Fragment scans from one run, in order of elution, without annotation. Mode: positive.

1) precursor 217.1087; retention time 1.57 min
<MZ>143.0918 155.0075 158.1082 173.0955 176.0013 199.1104</MZ>
<height>10 61 11 100 17 53</height>

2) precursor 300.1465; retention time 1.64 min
<MZ>86.9097 113.0959 143.0991 145.0589 179.1344 197.0523 205.1747 214.9676 227.7852 241.9185 243.2475 255.1399 269.2097 281.2428 282.3329 283.2411</MZ>
<height>17 6 6 11 10 15 5 7 7 15 4 5 9 14 34 100</height>

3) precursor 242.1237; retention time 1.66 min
<MZ>88.1213 141.1556 142.1732 178.0807 179.0627 196.1187 224.0975 225.1755</MZ>
<height>8 13 14 9 6 37 80 100</height>

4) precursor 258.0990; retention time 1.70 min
<MZ>197.1389 199.1235 225.1510 258.0974</MZ>
<height>2 2 2 100</height>

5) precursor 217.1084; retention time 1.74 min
<MZ>89.1114 111.1382 155.1431 156.0503 157.0339 160.9648 173.1928 199.1230</MZ>
<height>5 26 87 12 14 4 100 84</height>

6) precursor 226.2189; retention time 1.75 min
<MZ>57.0723 122.1479 142.0025 150.0959 166.1662 192.2279 193.2130 194.1570 198.1181 209.1914</MZ>
<height>8 6 15 80 35 13 100 8 15 22</height>

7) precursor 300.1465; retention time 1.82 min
<MZ>101.0712 125.0935 155.1689 170.1745 198.2482 210.1329 226.2707 240.2852 243.1398 255.2698 267.2142 283.2221</MZ>
<height>9 24 17 22 13 11 23 26 19 15 11 100</height>

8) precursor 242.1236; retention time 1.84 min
<MZ>83.0440 137.1559 138.0815 164.1055 182.9595 199.1836 224.2278 225.2274</MZ>
<height>14 12 16 10 7 9 57 100</height>

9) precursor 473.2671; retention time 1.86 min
<MZ>179.0077 189.2275 253.1314 269.2893 271.2280 283.0645 327.3353 329.2918 357.3214 375.0335 387.8662 388.9090 399.2258 413.0657 415.1125 417.4374 429.1129 437.4228 443.2115 455.3136 456.5098</MZ>
<height>8 27 15 15 12 22 16 23 37 6 12 16 23 23 32 23 22 14 8 22 100</height>

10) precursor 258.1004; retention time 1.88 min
<MZ>116.0265 242.9841 246.1069 258.0972</MZ>
<height>2 2 2 100</height>

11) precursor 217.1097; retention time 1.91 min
<MZ>128.9921 147.1030 155.1115 173.0596 175.1379 199.1517 199.8405</MZ>
<height>4 27 99 100 9 42 12</height>

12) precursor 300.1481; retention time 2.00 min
<MZ>91.1222 198.1918 226.1927 241.0700 264.2769 268.2894 271.9185 281.2577 282.3069 283.2321</MZ>
<height>6 21 7 31 18 100 32 14 69 94</height>

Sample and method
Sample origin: Homo sapiens
Instrument: LTQ Orbitrap Velos
Material: cells
Time: 48 h
Strain: HEK293T
Treatment: viral protein orf7b plasmid
Study: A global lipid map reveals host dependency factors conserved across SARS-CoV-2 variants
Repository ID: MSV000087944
